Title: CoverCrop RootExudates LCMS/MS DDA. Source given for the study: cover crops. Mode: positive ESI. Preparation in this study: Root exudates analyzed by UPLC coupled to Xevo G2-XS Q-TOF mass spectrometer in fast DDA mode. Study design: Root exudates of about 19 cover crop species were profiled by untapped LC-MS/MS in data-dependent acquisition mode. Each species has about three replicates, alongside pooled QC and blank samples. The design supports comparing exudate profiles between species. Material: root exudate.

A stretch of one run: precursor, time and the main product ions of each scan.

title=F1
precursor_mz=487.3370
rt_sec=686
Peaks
107.9694,69
117.0537,69
245.0883,69
257.0113,62
258.8031,90
268.8544,62
270.9663,86
361.1281,79
364.1955,90
406.9867,72
421.2259,100
442.2919,62
444.1462,69
469.2954,76
//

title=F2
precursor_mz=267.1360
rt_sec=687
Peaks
80.9690,5
81.0738,24
83.0727,8
93.0716,7
95.0888,8
97.1049,5
98.9864,100
109.0987,16
109.1059,11
125.9852,5
226.1621,6
249.1527,10
252.1259,15
//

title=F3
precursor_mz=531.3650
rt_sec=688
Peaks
127.0480,67
165.1621,56
217.0761,67
237.0629,100
257.0738,67
275.9236,69
291.1590,61
345.0574,58
357.1962,50
390.6713,97
396.7312,56
427.9158,50
451.0119,50
514.2442,56
//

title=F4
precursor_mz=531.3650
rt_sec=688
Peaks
164.0706,53
223.1308,51
269.0417,43
303.1846,53
305.0974,38
366.7513,53
401.9048,100
417.1035,40
487.3828,45
491.3391,57
//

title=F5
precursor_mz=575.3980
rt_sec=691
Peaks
112.9612,18
137.0162,10
191.9935,11
264.8658,22
270.2096,17
296.9527,22
301.0800,11
304.8925,10
328.8376,11
348.0422,10
399.1372,11
408.0526,15
464.2485,18
575.3979,100
//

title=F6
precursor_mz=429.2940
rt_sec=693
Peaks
96.9235,11
107.0922,15
121.9547,22
163.0404,13
175.1230,13
185.0118,19
191.0770,13
227.8544,12
233.9644,17
261.1308,17
284.9442,30
287.1724,12
302.9474,15
307.0812,15
317.2148,13
319.0757,14
341.0299,13
341.2395,12
388.3194,11
429.2987,100
//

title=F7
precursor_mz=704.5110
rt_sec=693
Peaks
151.1477,3
313.2713,3
322.1998,3
368.8373,3
375.3688,3
393.2401,3
405.1081,3
409.2563,5
433.4163,5
442.7395,3
454.3027,3
461.1107,3
553.9269,3
563.4683,4
563.5034,100
564.3603,6
564.5116,14
590.5854,5
600.9647,3
647.4669,3
659.4110,6
//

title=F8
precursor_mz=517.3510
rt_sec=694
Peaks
173.1303,89
194.9884,47
214.9550,53
231.0999,100
243.0480,63
316.1328,53
317.1139,47
319.0247,71
356.9191,55
365.0414,53
368.7814,53
//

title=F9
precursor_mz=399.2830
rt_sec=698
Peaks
101.0920,58
123.0764,75
149.0584,64
151.0678,89
165.0521,50
175.1523,56
189.9954,53
199.0757,56
208.1020,67
217.0818,75
217.1135,100
257.1895,53
273.1451,69
315.1531,58
321.1686,53
321.1930,58
329.1609,58
//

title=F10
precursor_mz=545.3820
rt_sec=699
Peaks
87.0413,60
299.1250,67
325.2516,100
334.9753,93
351.2419,70
363.2930,60
390.1578,67
419.9203,63
487.0343,67
500.3036,93
513.2975,60
//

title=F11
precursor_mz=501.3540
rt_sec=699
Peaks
109.1050,21
136.0464,22
153.0506,31
184.8912,21
268.8368,23
277.1675,26
295.1696,100
335.8077,27
377.8007,29
414.2988,19
414.9432,19
456.1308,32
456.2962,20
459.2968,23
485.1959,20
//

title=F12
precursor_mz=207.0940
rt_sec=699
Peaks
83.0621,39
83.9348,5
83.9396,6
84.0464,5
84.9610,45
97.9634,6
98.9608,11
98.9659,11
107.0560,5
107.0610,5
120.0474,8
124.0841,27
124.0923,15
124.9629,7
124.9709,21
125.0709,7
125.1095,9
133.0966,15
148.0867,100
148.1133,15
149.0862,5
165.1184,6
//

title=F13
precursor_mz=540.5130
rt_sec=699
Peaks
102.0930,17
133.0859,40
133.0926,50
177.1244,38
227.1920,23
252.8914,28
256.2563,54
256.2688,100
257.2747,35
273.1769,20
283.2642,66
283.2759,44
284.3007,53
302.3054,17
311.2902,58
311.3038,77
312.2911,20
312.3033,33
327.1993,29
328.2026,18
413.7915,20
523.3716,26
//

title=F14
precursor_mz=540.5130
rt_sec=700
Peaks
88.0757,13
89.0572,14
131.0662,12
133.0879,49
208.8898,15
217.0934,13
256.2617,42
256.2814,13
257.2703,17
270.9745,14
274.1808,16
283.2812,14
284.2880,12
302.8898,17
311.2958,100
325.9097,19
372.7012,16
441.7965,15
494.3301,47
496.0542,13
500.2471,13
523.5366,13
//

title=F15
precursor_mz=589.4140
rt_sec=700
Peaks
135.0756,91
250.9081,45
265.1334,48
274.7998,45
301.1376,43
334.1600,43
343.0581,55
398.7531,57
415.9303,43
425.8200,98
522.3051,100
533.3257,75
559.8423,50
560.0035,80
//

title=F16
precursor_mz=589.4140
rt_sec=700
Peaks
165.0927,67
241.8759,100
276.8049,60
370.2373,63
408.9446,67
476.9718,90
541.4049,80
562.3531,70
//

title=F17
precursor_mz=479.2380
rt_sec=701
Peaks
133.0971,20
156.0543,100
157.0603,42
164.0823,10
179.0692,9
205.0223,12
206.0376,21
229.0495,8
284.9962,18
291.1150,12
313.1841,14
317.1517,13
317.1653,24
318.1586,68
318.1697,46
319.1597,17
319.1697,27
367.1410,43
367.1545,26
368.1417,14
387.2895,12
461.2794,15
//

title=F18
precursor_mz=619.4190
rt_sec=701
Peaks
155.0444,64
333.1740,84
344.7812,59
348.9399,43
392.9360,48
415.2683,41
429.3544,48
438.2241,50
447.9285,100
456.3073,55
494.7461,68
551.2145,45
573.3599,57
//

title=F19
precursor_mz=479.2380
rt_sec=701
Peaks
120.9851,5
156.0543,71
157.0600,27
157.0659,7
184.0849,5
200.2060,5
205.0276,14
206.0367,10
206.0493,7
214.9709,6
217.0825,8
317.1458,7
318.1615,100
318.1810,32
319.1551,8
320.1805,6
366.1375,17
367.1267,11
367.1476,16
419.3374,5
461.2072,6
479.2437,13
//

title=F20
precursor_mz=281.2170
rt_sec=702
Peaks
69.0662,3
79.0608,3
81.0690,6
85.0283,100
93.0706,10
93.0761,5
95.0874,7
107.0951,5
109.0993,5
109.1069,3
119.0875,3
121.1014,3
127.0743,7
135.1181,5
139.1146,3
147.1200,5
155.1027,6
175.0248,5
203.0644,5
223.1147,5
240.2732,3
249.1535,3
//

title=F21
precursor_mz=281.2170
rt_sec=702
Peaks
69.0744,13
81.0730,15
85.0278,100
85.0336,31
87.0560,20
95.0911,18
97.0685,16
105.0684,8
107.0834,12
107.0925,11
111.0776,9
121.1023,9
125.0963,9
131.0945,10
134.0924,13
135.0506,12
135.1177,8
148.1241,9
163.1131,14
172.8609,7
202.0461,10
202.0553,8
//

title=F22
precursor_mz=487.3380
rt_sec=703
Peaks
126.9742,94
145.0222,59
163.0726,56
217.0798,56
228.2356,100
245.0777,59
249.0724,53
261.0784,91
277.0959,79
288.0595,53
301.1789,71
317.1296,97
405.0580,88
414.3001,56
445.3279,62
484.5263,79
//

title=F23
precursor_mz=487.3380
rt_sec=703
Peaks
128.9597,31
208.8968,25
245.1188,21
318.9093,27
324.0346,38
333.2004,100
364.9041,21
367.7995,21
373.0243,33
384.3624,21
478.2446,25
//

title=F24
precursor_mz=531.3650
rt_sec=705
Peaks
145.0231,35
182.0911,40
204.9513,38
239.0856,32
267.9650,29
289.1312,33
363.0896,38
398.8397,40
427.2112,100
474.2363,32
491.3315,48
492.0478,29
493.3240,43
//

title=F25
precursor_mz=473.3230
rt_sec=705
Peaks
131.0850,24
194.9799,25
227.1875,100
273.1452,53
274.1545,54
330.2242,47
397.4278,28
417.1195,26
457.2375,26
//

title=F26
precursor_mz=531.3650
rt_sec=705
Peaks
203.0540,57
218.9273,52
248.1477,43
249.0704,43
279.1676,100
287.1684,71
301.2086,50
303.1370,48
310.9708,76
311.0996,71
320.9503,69
324.1234,45
349.0946,71
438.7278,43
463.0840,57
//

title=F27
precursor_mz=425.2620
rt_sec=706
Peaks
92.9750,37
139.9218,69
162.9137,73
200.0362,57
219.1073,49
222.8955,61
245.1076,49
259.1291,47
282.0673,41
282.2823,41
282.9889,100
294.1129,41
309.1299,37
385.2309,61
//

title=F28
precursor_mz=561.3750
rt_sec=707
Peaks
150.0732,82
296.1451,61
301.1032,47
316.9458,74
323.1944,53
327.9218,92
343.2306,61
430.9471,50
452.1234,50
516.2759,58
518.1920,55
521.3406,50
521.3823,89
543.2891,100
//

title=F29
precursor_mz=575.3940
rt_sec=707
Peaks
90.9775,38
256.8221,45
322.8630,51
350.9417,83
382.0381,45
411.0831,40
439.8998,100
472.0643,72
531.2782,47
539.3573,40
570.0795,53
//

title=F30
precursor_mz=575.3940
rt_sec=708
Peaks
205.0375,60
277.2329,25
320.7845,27
329.0150,25
336.1841,28
339.2122,100
345.0512,24
416.3767,28
449.9424,25
483.8236,33
519.2512,24
535.4579,27
//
